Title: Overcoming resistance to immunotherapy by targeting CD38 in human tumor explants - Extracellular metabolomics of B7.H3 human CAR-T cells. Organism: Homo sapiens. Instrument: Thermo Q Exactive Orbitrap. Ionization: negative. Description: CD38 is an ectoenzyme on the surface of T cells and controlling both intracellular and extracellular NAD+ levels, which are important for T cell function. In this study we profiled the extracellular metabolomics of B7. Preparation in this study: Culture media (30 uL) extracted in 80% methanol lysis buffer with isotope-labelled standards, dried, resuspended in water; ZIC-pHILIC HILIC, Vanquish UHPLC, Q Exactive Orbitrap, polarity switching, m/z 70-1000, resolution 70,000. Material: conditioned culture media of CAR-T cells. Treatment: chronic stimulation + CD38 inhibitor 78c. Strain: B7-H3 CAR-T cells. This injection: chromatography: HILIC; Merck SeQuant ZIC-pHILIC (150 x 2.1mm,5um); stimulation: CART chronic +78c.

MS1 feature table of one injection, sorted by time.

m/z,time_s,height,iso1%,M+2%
272.883,38,1.2e6,-,-
95.980,42,8.1e5,-,-
166.054,46,1.5e6,-,-
145.052,46,7.0e5,-,-
163.062,46,5.4e5,-,-
171.067,46,4.5e5,-,-
157.052,46,3.4e5,-,-
159.067,46,2.9e5,-,-
166.054,56,1.5e6,-,-
95.980,63,8.5e5,-,-
135.945,66,9.2e5,4,-
137.940,70,3.7e5,-,-
131.036,75,5.5e5,-,-
232.924,84,8.7e5,-,-
107.036,89,1.6e6,4,-
132.056,89,7.4e5,-,-
109.040,89,5.1e5,-,-
121.052,89,5.0e5,-,-
148.051,89,4.3e5,-,-
133.052,89,3.3e5,-,-
175.062,94,2.7e5,-,-
122.036,95,3.6e5,-,-
136.051,95,3.2e5,-,-
134.894,96,4.4e5,-,-
915.600,96,3.2e5,-,-
866.557,96,2.9e5,-,-
287.142,97,1.5e6,28,-
820.572,97,8.2e5,45,-
655.422,97,5.2e5,41,-
697.293,97,5.2e5,-,-
489.276,97,5.1e5,30,-
868.572,97,5.0e5,-,-
846.590,97,4.9e5,-,-
422.229,97,4.1e5,-,-
870.588,97,4.1e5,-,-
569.243,97,3.9e5,-,-
894.588,97,3.7e5,37,-
473.281,97,3.5e5,-,-
818.557,97,2.7e5,-,-
281.150,97,2.6e5,-,-
274.123,98,1.9e6,-,-
465.288,98,1.3e6,26,-
311.295,98,1.0e6,35,-
393.277,98,7.1e5,33,-
479.284,98,4.6e5,-,-
258.121,98,4.5e5,-,-
896.603,98,3.9e5,-,-
323.189,99,2.0e6,-,-
457.225,99,4.5e5,-,-
258.103,99,3.8e5,-,-
134.036,99,3.8e5,-,-
255.344,99,3.0e5,-,-
455.267,99,2.8e5,-,-
421.226,101,1.9e6,-,-
272.118,101,1.8e6,35,-
280.134,101,1.2e6,-,-
266.118,101,1.1e6,26,-
403.306,101,9.9e5,-,-
388.155,101,7.1e5,-,-
547.260,101,6.4e5,-,-
485.280,101,6.2e5,-,-
451.253,101,5.5e5,-,-
467.304,101,5.5e5,-,-
429.194,101,5.0e5,-,-
357.300,101,4.9e5,-,-
255.254,101,4.5e5,-,-
109.040,101,4.5e5,-,-
479.304,101,4.3e5,-,-
329.248,101,3.9e5,-,-
367.230,101,3.7e5,-,-
337.205,101,3.6e5,-,-
70.817,101,3.5e5,-,-
713.575,101,3.3e5,-,-
847.593,101,3.2e5,63,-
437.257,101,3.0e5,-,-
353.215,101,3.0e5,-,-
499.148,101,2.7e5,-,-
409.166,101,2.6e5,-,-
401.307,101,2.6e5,-,-
259.111,102,2.8e6,21,-
309.173,102,2.3e6,20,-
281.124,102,1.7e6,41,-
435.957,102,1.3e6,-,-
327.232,102,1.2e6,32,-
451.272,102,8.4e5,41,-
397.226,102,7.7e5,-,-
225.132,102,7.0e5,-,-
313.077,102,6.8e5,-,-
485.133,102,6.5e5,-,-
347.279,102,5.3e5,-,-
695.567,102,5.1e5,-,-
671.143,102,5.0e5,-,-
310.156,102,4.5e5,-,-
363.221,102,4.0e5,-,-
441.252,102,4.0e5,-,-
395.150,102,4.0e5,-,-
221.085,102,3.6e5,-,-
381.231,102,3.4e5,-,-
79.957,102,2.8e5,-,-
365.176,102,2.6e5,-,-
